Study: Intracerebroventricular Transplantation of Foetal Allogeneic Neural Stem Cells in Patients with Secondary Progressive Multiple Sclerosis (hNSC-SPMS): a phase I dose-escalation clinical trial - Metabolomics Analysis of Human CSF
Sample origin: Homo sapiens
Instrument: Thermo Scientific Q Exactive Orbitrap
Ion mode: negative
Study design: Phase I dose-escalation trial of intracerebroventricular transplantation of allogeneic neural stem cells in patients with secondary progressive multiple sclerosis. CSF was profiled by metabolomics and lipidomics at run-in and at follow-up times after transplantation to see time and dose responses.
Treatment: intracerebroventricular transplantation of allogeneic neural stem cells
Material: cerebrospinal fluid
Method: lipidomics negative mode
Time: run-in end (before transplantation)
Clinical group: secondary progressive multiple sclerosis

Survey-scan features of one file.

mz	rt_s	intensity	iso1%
662.0559	131	2.1e4	-
185.0815	131	1.0e4	-
305.2158	132	2.5e4	-
199.1084	132	1.7e4	-
214.1890	132	1.6e4	-
173.1174	132	1.5e4	-
284.9916	132	1.5e4	-
506.0521	132	2.4e4	-
449.0615	133	7.1e4	-
224.6709	133	4.0e4	-
148.8204	133	2.5e4	-
152.0818	133	2.0e4	-
164.9808	133	1.9e4	-
148.9578	133	1.9e4	-
151.9873	133	1.8e4	-
134.0460	133	1.7e4	-
499.0718	134	8.3e4	-
223.3806	134	6.9e4	-
323.0475	134	5.3e4	-
526.0906	134	5.1e4	-
335.5722	134	4.8e4	-
243.0357	134	4.8e4	-
463.0957	134	4.5e4	-
223.6765	134	4.5e4	-
321.0625	134	4.2e4	-
602.3469	134	3.9e4	-
501.0694	134	3.6e4	-
488.1086	134	3.6e4	-
507.0850	134	3.2e4	-
377.0391	134	3.2e4	-
189.1026	134	2.4e4	-
503.0688	134	2.1e4	-
235.1449	134	2.1e4	-
581.1033	134	1.7e4	-
169.0860	134	1.3e4	-
222.9366	134	6.9e4	-
206.9963	134	5.1e4	-
261.0418	134	4.7e4	-
303.2332	134	3.9e4	-
501.0873	134	3.7e4	-
225.1855	134	3.3e4	-
284.9744	134	3.0e4	-
192.9806	134	2.5e4	-
171.0191	134	2.4e4	-
597.0998	134	2.3e4	-
313.6573	134	1.7e4	-
162.0661	134	1.7e4	-
285.0650	134	1.6e4	-
174.9915	134	1.5e4	-
162.0188	134	1.5e4	-
235.9736	134	9.3e4	-
242.0608	134	7.1e4	-
595.1007	134	6.5e4	-
168.0018	134	1.9e4	-
198.1242	134	1.6e4	-
221.1542	135	3.2e4	-
417.2865	135	1.7e4	-
196.1083	135	1.4e4	-
126.0548	135	1.3e4	-
455.0709	135	2.9e4	-
126.9037	135	2.3e4	-
333.2282	135	2.3e4	-
242.2206	136	4.2e4	-
500.0728	136	3.0e4	-
250.1448	136	2.5e4	-
391.0201	136	5.6e4	-
212.1034	136	2.0e4	-
170.0814	137	3.2e4	-
390.8823	137	1.9e4	-
225.1602	137	1.7e4	-
174.1127	137	2.0e4	-
183.0767	137	1.2e4	-
169.0336	137	4.3e4	-
135.0471	137	2.8e4	-
158.0812	137	2.6e4	-
341.2695	137	2.3e4	-
204.0259	137	1.6e4	-
247.0439	138	8.7e4	-
207.0872	138	5.5e4	-
247.0312	138	5.2e4	-
211.0459	138	4.7e4	-
153.0021	138	3.1e4	-
220.9953	138	2.1e4	-
494.0704	138	2.0e4	-
263.1401	138	1.8e4	-
200.1287	138	1.4e4	-
152.9671	138	8.0e4	-
193.0351	138	7.3e4	-
164.8206	138	5.8e4	-
213.0252	138	3.2e4	-
179.0557	138	2.5e4	-
265.1482	138	2.4e4	-
417.2104	138	2.3e4	-
136.9720	138	2.2e4	-
311.0629	138	1.7e4	-
225.0615	139	8.0e4	-
433.1024	139	7.1e4	-
343.0525	139	5.2e4	-
147.0293	139	5.0e4	-
133.9847	139	4.1e4	-
